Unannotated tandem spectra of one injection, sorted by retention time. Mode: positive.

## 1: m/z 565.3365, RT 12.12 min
strong (>30%): 282.2871 310.3133 565.3364
medium (5-30%): 80.9472 144.0737 155.9624 179.0936 185.1296 197.0724 216.0613 223.0646 224.0675 225.0464 281.3039 283.2714 292.1326 293.1384 293.7271 299.3011 299.8880 310.0605 310.2857 311.9171 342.8938 437.2150 546.0369 546.4698 563.2805

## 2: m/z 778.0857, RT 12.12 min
strong (>30%): 184.0724 693.9934
medium (5-30%): 86.0969 123.1178 140.0688 162.9652 163.9050 185.0815 186.0822 190.9034 207.0102 226.0518 230.0032 245.9434 265.0216 274.0002 281.0564 293.1853 336.1846 508.7584 561.9637 579.9963 694.9947 696.0035 736.0317 774.6378 775.6115 776.5201

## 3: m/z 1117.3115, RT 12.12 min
strong (>30%): 147.0647 167.0559 266.9981 285.0101 299.0620 355.0696 356.0705 357.0646 359.0298 373.0977 445.1273
medium (5-30%): 207.0356 221.0842 225.0423 285.0945 286.0116 287.0081 301.0584 342.0217 361.0195 371.0997 372.1101 381.2520 416.0457 429.0837 493.8865 505.1001 531.4160

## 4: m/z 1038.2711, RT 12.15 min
strong (>30%): 239.0968 299.0629 300.0646 355.0687 429.0883
medium (5-30%): 149.0449 167.0554 221.0855 225.0428 240.0979 241.0940 266.9979 281.0528 282.0571 285.0101 286.0116 295.1073 301.0589 341.0224 356.0733 357.0638 359.0287 360.0251 415.0379 430.0881 431.0976 503.1084 505.1036

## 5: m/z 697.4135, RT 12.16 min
strong (>30%): 697.4201
medium (5-30%): 95.0860 113.0655 152.0717 153.0921 181.0844 197.0709 226.0872 248.7849 252.2700 265.0990 271.1467 299.0690 311.1795 351.0535 371.0978 393.2063 425.2018 459.1798 460.3026 511.3890 587.4296 588.9161 626.3354 653.0306 676.6047 694.6188 695.1468

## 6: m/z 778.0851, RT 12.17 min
strong (>30%): 184.0726 693.9977 774.6415
medium (5-30%): 97.0668 154.0792 190.9024 193.0424 211.0643 225.9338 227.9725 265.2711 311.0481 327.9378 362.7680 372.1089 461.3253 469.9793 489.2368 510.3405 547.6437 614.8876 694.9816 695.9896 721.4714 736.0418 774.5618 774.8475 775.6376

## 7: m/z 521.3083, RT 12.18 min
strong (>30%): 521.3093
medium (5-30%): 111.0820 123.0816 149.0459 186.1470 211.8642 224.0618 263.1241 271.1349 297.0873 299.0641 311.7607 313.0188 348.8161 352.1565 390.3210 473.2682 475.4195 476.3991 503.0971 519.1891 519.5233
weak (<5%): 162.0726 191.0657 295.1531 301.0643 327.9697 519.2573

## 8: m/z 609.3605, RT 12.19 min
strong (>30%): 609.3617
medium (5-30%): 83.0835 95.0851 101.0631 190.9084 209.9008 223.0625 223.0909 395.0003 513.9178 546.7185
weak (<5%): 123.0791 124.1201 137.0942 139.0443 162.9108 181.0808 197.0827 228.0446 232.8709 241.1103 355.0645 357.1516 389.3192 440.7151 446.0087 564.0892 589.9988

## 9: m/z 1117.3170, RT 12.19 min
strong (>30%): 355.0692 359.0289 371.0984 429.0894
medium (5-30%): 147.0661 167.0557 168.0700 221.0833 223.0630 239.0962 285.0095 299.0686 300.0663 341.0145 356.0676 357.0672 361.0269 372.1069 373.0858 415.0358 445.1268 446.1187 503.1229 506.1295 577.1296 1098.3068 1099.2928 1100.3059

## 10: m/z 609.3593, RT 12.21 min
strong (>30%): 609.3583
medium (5-30%): 90.9774 123.0729 137.0597 183.0638 198.0651 274.8301 371.1070 607.2985
weak (<5%): 85.0653 121.0626 183.0814 199.0612 199.0927 200.0134 206.9613 209.0848 212.0665 237.1120 243.1684 267.8447 274.9113 293.1799 315.1470 327.9613 371.7158 447.3458 537.1379

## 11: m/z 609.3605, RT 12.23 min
strong (>30%): 609.3607
medium (5-30%): 137.0958 156.8911 225.0456 366.7224 594.3317 607.4155
weak (<5%): 87.0447 89.0648 121.0979 123.0397 151.0450 159.9961 171.0194 199.0610 226.2141 235.1841 237.1669 240.8928 243.0646 271.1582 281.0430 284.8050 285.1277 301.0596 359.1749 408.1826 437.1425

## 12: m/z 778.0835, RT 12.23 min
strong (>30%): 184.0722 693.9914 736.0447
medium (5-30%): 124.9988 152.0838 169.0665 185.0809 190.9005 221.9459 221.9615 224.0789 249.1095 255.1214 284.8241 297.9344 301.0791 317.9438 327.9824 449.9670 480.7199 561.9752 694.9496 695.0022 737.0368 774.6238 775.3651 775.8486 778.0779

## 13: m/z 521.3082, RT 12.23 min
strong (>30%): 521.3113
medium (5-30%): 86.0301 149.0488 165.1013 184.8867 191.1037 195.0062 201.1231 209.0874 216.0615 223.0636 280.1071 281.0435 299.0554 302.0522 328.1654 360.7509 404.3466 487.4682 507.4286
weak (<5%): 163.9072 181.0837 184.0751 279.1964 283.0288 344.9678 466.1398 518.2878

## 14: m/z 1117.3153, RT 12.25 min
strong (>30%): 225.0446 299.0611 355.0712 371.1060
medium (5-30%): 148.0702 149.0462 239.0942 268.9968 281.0491 285.0103 286.0107 300.0655 324.9887 341.0123 356.0732 357.0654 359.0267 360.0239 361.0301 373.0975 429.0931 430.0913 445.1184 447.1240 503.1015 504.1166 1097.3151 1098.2946

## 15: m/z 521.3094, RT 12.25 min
strong (>30%): 521.3127
medium (5-30%): 101.0597 119.9572 123.1204 135.1247 139.0072 139.0361 149.0437 165.1271 225.0457 233.0042 236.8619 239.0522 299.0594 519.3259
weak (<5%): 99.0447 151.1471 160.9170 193.9767 199.0571 280.0847 337.9073 344.9787 356.2014 419.0486 420.7931 461.2995 482.7484

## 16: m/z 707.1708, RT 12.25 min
strong (>30%): 707.1727
medium (5-30%): 115.1169 137.0084 157.0150 162.9001 168.0470 178.0978 209.1507 221.1068 267.9991 281.0574 284.0303 353.9538 360.1194 373.1011 383.1639 384.2318 435.8096 518.4970 521.8449 619.5769 622.0408 644.5454 653.4948 660.6069 705.1843 705.3440 705.5779

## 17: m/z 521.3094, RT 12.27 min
strong (>30%): 521.3080
medium (5-30%): 125.0897 140.0734 147.0673 149.1342 153.0476 155.1426 221.1135 223.0639 225.0464 242.8102 282.0582 300.0604 379.9212 463.3412 504.1233
weak (<5%): 154.0007 181.0529 210.9931 219.0613 227.1824 235.1314 262.0662 268.7931 299.0680 305.1683 337.1544 456.7466

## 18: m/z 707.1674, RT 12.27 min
strong (>30%): 707.1680
medium (5-30%): 85.0660 122.0345 140.0687 141.0610 193.0493 196.0402 221.1618 223.0625 225.0393 235.1322 240.0743 248.9924 273.1461 283.0244 293.1686 358.0772 373.1386 380.7126 384.7562 447.1064 579.9744 606.6119 671.6604
weak (<5%): 204.1341 277.1346 402.7556 521.4086

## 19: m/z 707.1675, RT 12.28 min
strong (>30%): 707.1693
medium (5-30%): 101.8657 182.1233 224.0727 299.0809
weak (<5%): 89.0607 107.0904 123.0780 123.1141 165.1285 169.0517 181.0073 190.9023 225.0403 255.2311 338.9356 342.0087 356.0779 361.0299 371.0901 416.4360 536.3724 567.2791 622.0543 630.6107 673.4403 703.3872 705.4995

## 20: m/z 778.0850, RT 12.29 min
strong (>30%): 184.0755 693.9915
medium (5-30%): 121.0642 147.0843 182.0850 185.0780 213.0271 225.0459 225.9319 243.9454 269.1444 275.1759 285.0105 292.2003 297.9293 312.1615 326.0148 355.0700 391.3650 445.1172 597.2550 694.9952 734.7761 736.0326 774.6358 775.5233 775.5626 778.0845

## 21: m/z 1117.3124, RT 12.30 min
strong (>30%): 281.0499 285.0099 299.0631 341.0181 355.0709 356.0667 357.0688 359.0317 371.1067 372.1061 429.0871 445.1212
medium (5-30%): 147.0633 149.0449 167.0576 207.0339 221.0840 223.0655 225.0430 239.0965 296.0975 360.0267 373.0824 415.0416 446.1203 446.1371 503.1121 519.1310

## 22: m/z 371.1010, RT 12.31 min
strong (>30%): 355.0692
medium (5-30%): 91.0557 123.0792 141.0350 142.9777 147.0759 149.0456 153.1297 177.1229 188.9355 209.9707 210.1246 210.9702 211.1374 225.0396 250.9633 253.2135 254.9568 267.1215 269.0008 285.0144 286.0113 303.0096 314.8997 355.2982 356.0682 368.4267 371.1044

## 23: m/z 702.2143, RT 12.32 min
strong (>30%): 207.0327 223.0617 285.0089 297.0820 300.0641 355.0701 356.0700 371.1016 429.0894 445.1223
medium (5-30%): 149.0438 225.0424 226.0393 267.9954 281.0510 282.0531 286.0111 299.0668 301.0656 341.0205 359.0280 360.0250 372.1031 373.0941 430.0939 446.1131 520.1301 698.4151

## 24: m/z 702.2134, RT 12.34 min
strong (>30%): 223.0677 225.0440 226.0437 267.0032 283.0437 299.0609 300.0592 301.0597 355.0728 359.0277 371.1035 372.1028 429.0881
medium (5-30%): 225.0703 227.0410 268.0036 282.2787 285.0061 286.0143 297.0849 356.0955 373.0919 387.0221 430.0993 446.1269 464.3226 533.2590 698.4449

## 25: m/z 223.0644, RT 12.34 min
strong (>30%): 137.9637 169.9482 177.9581 182.9643 190.9992 200.9724 207.0310 223.0644
medium (5-30%): 83.9286 96.8919 107.9938 113.0622 116.9674 126.9619 142.9675 143.9600 148.0207 149.0222 153.9617 154.9961 155.9735 156.9622 159.9451 167.1408 177.9326

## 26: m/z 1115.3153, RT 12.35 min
strong (>30%): 223.0630 225.0442 239.0941 267.0000 299.0617 355.0710 356.0741 359.0263 371.1013 445.1202
medium (5-30%): 147.0691 149.0450 167.0558 207.0338 240.0991 268.9785 285.0132 286.0134 300.0651 341.0161 357.0748 360.0319 372.0982 429.0883 446.1225 447.1162 503.1059 504.1119

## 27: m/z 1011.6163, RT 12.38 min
strong (>30%): 219.1734 1011.6169
medium (5-30%): 91.0580 146.9818 156.9586 159.1134 163.9027 164.0356 167.0564 170.0057 174.0570 195.1014 203.1073 209.0743 212.8671 220.1779 259.1709 330.0062 371.1134 384.7425 441.2946 445.1160 548.9810 699.3694 715.2275 776.4570 898.2205 1009.4514

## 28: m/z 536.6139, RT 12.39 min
strong (>30%): 536.6133
weak (<5%): 123.0438 178.8826 181.9861 184.8908 193.0769 223.0607 226.0401 247.0958 253.0471 268.1765 275.7925 277.2240 281.2982 282.2821 283.0219 284.3362 299.0530 318.8022 342.1642 355.0764 357.0731 371.1127 373.0945 430.0324 435.1964 439.0660 443.7404

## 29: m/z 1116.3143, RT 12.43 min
strong (>30%): 239.0959 281.0507 299.0600 355.0707 356.0726 359.0309 371.1026 372.1045 429.0884 445.1263 446.1236 503.1136
medium (5-30%): 149.0471 207.0292 221.0855 266.9978 268.9780 268.9999 282.0539 285.0092 286.0102 287.0053 301.0568 341.0192 358.0740 373.0908 430.0976 431.0891

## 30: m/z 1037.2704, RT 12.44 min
strong (>30%): 225.0444 239.0953 281.0522 299.0624 355.0726 359.0283 429.0900
medium (5-30%): 147.0659 149.0453 167.0565 207.0332 221.0856 226.0436 240.0972 266.9977 285.0108 295.1041 300.0647 301.0595 344.9762 356.0735 357.0693 360.0292 369.1211 430.0915 431.0871 503.1080 504.1080

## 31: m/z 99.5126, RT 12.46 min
strong (>30%): 88.0049 97.0104
medium (5-30%): 79.0007 93.0043 97.0876 98.0026

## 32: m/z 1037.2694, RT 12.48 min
strong (>30%): 239.0957 299.0630 355.0714 356.0728 429.0877
medium (5-30%): 147.0661 149.0454 167.0566 207.0327 221.0857 225.0424 240.0961 267.0015 281.0519 285.0109 295.1048 300.0631 301.0590 357.0665 359.0279 360.0334 373.0816 415.0377 430.0906 431.0875 503.1078 504.1097 505.1024

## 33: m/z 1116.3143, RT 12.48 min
strong (>30%): 299.0631 355.0717 359.0300 371.0997 429.0892
medium (5-30%): 147.0650 167.0563 221.0851 223.0666 225.0436 239.0960 266.9987 281.0518 285.0076 300.0559 326.9680 341.0172 356.0707 357.0686 360.0241 361.0177 372.1011 373.0897 430.0865 445.1210 446.1272 447.1132 503.1111

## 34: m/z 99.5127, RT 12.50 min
strong (>30%): 97.0105
medium (5-30%): 79.0007 83.9976 88.0041 98.0081
weak (<5%): 89.0019

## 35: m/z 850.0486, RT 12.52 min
strong (>30%): 808.0046
medium (5-30%): 184.0738 245.9384 299.0745 675.9793 809.0006 850.0581
weak (<5%): 97.1005 154.9994 167.1049 170.0001 175.9922 225.0312 227.9255 229.9192 232.9178 250.9105 253.9743 283.0461 285.0055 297.9324 389.9683 449.9514 509.7977 543.9520 655.9816 662.5560 810.0204

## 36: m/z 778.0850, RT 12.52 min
strong (>30%): 184.0722 693.9915 736.0397
medium (5-30%): 107.0093 112.0808 124.9972 175.1496 175.9921 185.0769 226.2146 226.9171 236.9636 256.9720 285.0114 297.8146 338.3407 357.0699 371.0997 372.0955 439.9964 449.9616 464.6858 473.9291 694.9767 737.0457 774.6412 775.6295 778.0853

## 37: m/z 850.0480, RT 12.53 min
strong (>30%): 808.0046
medium (5-30%): 184.0754 227.9289 245.9350 246.9192 563.9688 675.9893 809.0101 850.0425
weak (<5%): 86.0970 125.9907 139.1471 185.0746 211.0957 225.0376 236.9605 247.9328 268.9354 295.1142 300.9297 319.9326 371.1003 373.1044 501.9697 529.3448 541.9612 583.9761 810.0070

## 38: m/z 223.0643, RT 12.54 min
strong (>30%): 85.0283 96.9383 114.9468 156.9833 159.9391 161.9632 174.0033 177.9567 182.1104 191.0011 200.9722 201.9758 207.0343 209.0097
medium (5-30%): 187.1434

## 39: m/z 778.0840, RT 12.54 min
strong (>30%): 184.0711 693.9908 736.0463
medium (5-30%): 99.0447 139.0278 146.9606 157.0818 185.0741 208.9231 246.9204 285.0149 286.0123 313.1611 315.9423 317.9302 372.1067 409.9514 429.9574 450.7746 561.9626 566.8758 578.6115 581.9792 718.2931 737.0602 774.6245 774.8042 775.6339

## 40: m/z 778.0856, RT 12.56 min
strong (>30%): 184.0712 693.9941
medium (5-30%): 113.0627 153.0028 157.0891 185.0824 210.9194 226.0403 284.8145 297.9402 319.0938 325.0158 342.0223 355.0766 368.0025 445.1183 461.3378 469.9664 494.7467 521.9818 693.5210 695.0001 721.0877 736.0481 774.6300 775.0460 775.6538 778.0782

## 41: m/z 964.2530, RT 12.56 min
strong (>30%): 149.0477 281.0540 299.0635 429.0930
medium (5-30%): 147.0626 167.0533 184.0760 207.0338 221.0813 225.0412 239.0940 265.0233 266.9986 285.0149 296.1124 300.0656 301.0565 344.9790 355.0740 356.0704 359.0261 415.0417 416.0408 418.9847 430.0881 431.0891 433.8116 503.0997

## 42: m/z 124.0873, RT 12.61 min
strong (>30%): 124.0885
weak (<5%): 75.9466 76.1040 83.0571 115.9608 116.9697

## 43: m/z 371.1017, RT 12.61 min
strong (>30%): 266.9990 285.0129 355.0666
medium (5-30%): 83.0894 93.0476 109.1026 118.9807 137.0811 139.1493 167.0096 169.1247 197.0730 209.0633 251.9763 266.0555 267.1166 268.9779 284.8234 286.0117 291.2146 299.0623 334.3065 346.9214 356.0732 357.0785 358.0626 369.1540 371.1039

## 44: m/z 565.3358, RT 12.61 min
strong (>30%): 310.3109 565.3353
medium (5-30%): 151.0805 207.0373 223.0674 225.0425 282.2769 299.3127 300.0618 309.3299 311.3158 327.3426 331.1398 371.1110 402.7495 563.4466
weak (<5%): 155.0329 159.0722 195.0289 209.0092 224.0602 227.0411 282.0521 352.8878 420.0100 445.9101 448.0282 501.5024

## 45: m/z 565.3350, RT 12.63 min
strong (>30%): 565.3347
medium (5-30%): 223.0623 225.0435 282.2836 283.2857 310.3095
weak (<5%): 95.0832 111.0863 113.1314 118.0908 172.9851 184.0804 184.8898 189.0912 207.0387 208.0325 226.0365 226.2145 307.0156 325.3053 327.3408 402.9449 466.9217 513.8171 529.5042 529.8823 547.5159 562.4761

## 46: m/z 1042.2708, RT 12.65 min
strong (>30%): 149.0455 225.0428 239.0957 299.0631 300.0621 355.0705 356.0711 357.0691 429.0908
medium (5-30%): 167.0570 221.0835 226.0452 240.0969 241.0925 266.9995 281.0520 285.0095 295.1029 301.0600 358.0675 359.0286 360.0318 361.0268 430.0924 431.0870 503.1079 504.1078 505.1054

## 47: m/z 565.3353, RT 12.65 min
strong (>30%): 565.3362
medium (5-30%): 223.0639 225.0446 227.0422 282.2826 309.3217 310.3062 311.3097 327.3375
weak (<5%): 97.0642 97.1061 114.9553 125.0584 139.0721 155.0303 207.0294 271.1105 281.2917 283.2888 299.0583 299.3069 312.3236 322.0726 331.1352 340.9538 448.9581 548.4745 563.3990

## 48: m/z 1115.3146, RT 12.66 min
strong (>30%): 299.0622 355.0713 371.1008 445.1250
medium (5-30%): 149.0457 207.0280 221.0875 223.0647 225.0416 239.0948 266.9995 281.0518 285.0103 300.0648 341.0199 356.0719 357.0708 359.0288 360.0311 361.0330 372.1065 373.0975 429.0894 430.0897 431.0940 446.1199 447.1194 503.1049

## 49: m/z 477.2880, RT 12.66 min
strong (>30%): 477.2839
medium (5-30%): 95.0864 121.0131 139.0766 149.0671 153.0040 155.0004 155.0167 155.1044 158.1209 171.0192 182.9971 190.8968 211.0954 217.0064 222.8798 253.0432 255.1389 307.1120 309.1177 329.1566 365.1624 366.1656 419.2255 421.2305 451.3652 475.3997
weak (<5%): 251.0514

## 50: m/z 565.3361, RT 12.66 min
strong (>30%): 565.3361
medium (5-30%): 80.0253 223.0644 224.0648 225.0452 227.0496 281.3049 282.2785 299.3031 301.0638 309.3398 310.3045 311.3126 449.9500
weak (<5%): 99.0442 124.9184 134.9799 169.0972 173.0777 191.9965 207.0315 216.0583 245.1271 315.1429 335.8994 343.7116 499.2771 563.4205

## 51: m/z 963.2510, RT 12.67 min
strong (>30%): 225.0437 239.0967 299.0616 355.0709 429.0877
medium (5-30%): 147.0634 149.0428 167.0559 184.0745 207.0356 221.0816 240.1076 266.9989 281.0494 282.0444 286.0182 300.0647 301.8792 343.0116 356.0736 359.0311 369.1383 416.0438 430.0914 431.0886 503.1132 504.1041 505.1037

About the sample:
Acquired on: maXis 4G
Run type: blank
Dataset: Nobel twin study blood plasma
Repository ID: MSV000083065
